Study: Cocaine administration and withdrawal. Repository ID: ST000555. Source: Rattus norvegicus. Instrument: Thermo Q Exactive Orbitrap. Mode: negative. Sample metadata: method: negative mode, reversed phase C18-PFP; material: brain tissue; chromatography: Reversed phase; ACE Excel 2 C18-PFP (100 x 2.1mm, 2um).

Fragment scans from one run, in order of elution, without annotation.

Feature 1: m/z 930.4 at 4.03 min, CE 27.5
843.5 25, 880.2 18, 885.9 100, 886.6 37, 889.4 29,
890.2 29, 907.7 17, 908.7 18, 912.3 65, 918.4 17

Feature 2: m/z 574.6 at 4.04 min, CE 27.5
530.1 1, 556.3 1, 563.5 100

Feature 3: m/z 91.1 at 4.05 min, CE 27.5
59.0 5, 71.0 8, 89.0 5, 91.0 100

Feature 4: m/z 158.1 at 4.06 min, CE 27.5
86.0 1, 112.0 1, 113.1 1, 117.0 1, 125.2 1,
129.2 1, 130.8 1, 139.1 1, 140.2 1, 158.3 100

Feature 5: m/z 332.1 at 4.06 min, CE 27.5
120.0 3, 167.1 3, 211.1 12, 245.0 100, 246.1 2,
287.0 1, 313.3 2

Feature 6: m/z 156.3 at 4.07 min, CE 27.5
101.0 1, 110.1 1, 111.1 1, 112.1 1, 113.1 1,
115.1 1, 125.0 1, 126.1 1, 142.9 1, 156.3 100

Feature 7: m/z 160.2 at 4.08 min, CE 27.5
115.1 1, 139.1 1, 160.1 100

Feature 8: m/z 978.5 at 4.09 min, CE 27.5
756.3 11, 938.8 10, 948.2 20, 953.9 16, 955.3 25,
956.1 24, 957.7 23, 962.5 18, 963.5 100, 964.3 66

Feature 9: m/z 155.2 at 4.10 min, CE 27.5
111.0 3, 111.9 1, 114.9 1, 125.0 3, 126.0 1,
137.1 2, 155.1 100

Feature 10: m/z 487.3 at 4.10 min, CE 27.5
168.9 6, 224.1 11, 279.1 11, 329.5 13, 422.5 8,
442.3 12, 443.3 16, 455.4 5, 469.2 100, 470.2 11

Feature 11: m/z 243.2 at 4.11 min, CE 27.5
79.0 100, 199.1 1, 201.1 1, 225.0 2

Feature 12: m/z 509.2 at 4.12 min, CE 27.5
389.2 34, 390.3 9, 447.2 2, 473.2 11, 474.3 6,
491.2 100, 492.3 30, 509.4 1

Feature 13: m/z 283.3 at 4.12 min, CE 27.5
221.1 100, 222.2 14, 239.2 1, 265.2 68, 266.2 10

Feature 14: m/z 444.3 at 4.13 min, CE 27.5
146.0 7, 181.0 9, 225.0 19, 314.2 30, 315.2 11,
382.3 10, 400.3 100, 401.3 26, 425.2 8, 426.3 41

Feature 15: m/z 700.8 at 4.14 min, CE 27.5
676.1 67, 680.1 12, 681.2 2, 684.7 2, 686.1 100,
690.4 3

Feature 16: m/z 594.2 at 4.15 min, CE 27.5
478.4 2, 496.3 53, 497.4 13, 514.3 32, 515.3 9,
528.4 2, 550.4 2, 558.4 2, 576.3 100, 577.2 21

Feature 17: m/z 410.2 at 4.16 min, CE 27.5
128.0 18, 281.2 84, 282.3 11, 305.3 1, 365.3 1,
366.3 9, 367.3 2, 392.2 100, 393.3 14

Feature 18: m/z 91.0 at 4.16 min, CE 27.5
59.0 6, 71.0 9, 88.9 4, 90.9 100

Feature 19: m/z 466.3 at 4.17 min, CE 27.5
168.0 94, 169.0 7, 299.2 61, 300.2 11, 379.4 6,
421.6 9, 422.3 30, 423.3 11, 448.1 100, 449.2 15

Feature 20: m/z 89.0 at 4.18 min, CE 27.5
71.1 1, 88.9 100

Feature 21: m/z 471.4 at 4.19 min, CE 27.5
352.3 39, 353.4 13, 356.3 20, 396.3 100, 397.4 27,
409.3 55, 410.3 16, 427.4 55, 453.2 42, 454.3 15

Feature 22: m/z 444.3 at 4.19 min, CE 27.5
128.0 27, 146.1 25, 271.2 18, 315.3 42, 316.3 15,
382.2 18, 400.2 41, 414.4 24, 426.2 100, 427.3 24

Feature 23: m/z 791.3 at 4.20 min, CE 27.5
746.7 3, 760.6 2, 766.3 56, 767.0 100, 769.4 5,
770.7 9, 772.1 4, 775.4 4, 776.6 70, 777.3 17

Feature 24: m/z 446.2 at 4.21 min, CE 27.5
127.9 23, 146.1 9, 273.2 26, 317.2 10, 401.1 9,
402.2 56, 403.3 10, 427.3 14, 428.2 100, 429.3 24

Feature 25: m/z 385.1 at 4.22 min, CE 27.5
305.0 100, 306.1 22, 339.9 1, 340.9 2

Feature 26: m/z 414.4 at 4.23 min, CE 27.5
277.3 12, 321.3 14, 339.3 80, 340.3 20, 352.3 61,
353.3 11, 370.3 47, 371.3 12, 396.4 100, 397.3 24

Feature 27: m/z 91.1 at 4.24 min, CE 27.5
59.0 6, 70.9 7, 89.0 1, 91.0 100

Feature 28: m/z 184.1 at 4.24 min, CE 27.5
89.0 67, 93.0 14, 97.1 14, 101.0 14, 139.0 97,
140.1 26, 141.1 16, 165.1 100, 166.1 13, 167.2 15

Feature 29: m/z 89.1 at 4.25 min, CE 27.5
87.9 3, 89.0 100

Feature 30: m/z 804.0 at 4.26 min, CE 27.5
763.5 45, 773.2 54, 774.1 19, 779.1 28, 779.7 61,
783.3 45, 784.1 20, 788.1 34, 789.4 100, 793.9 56
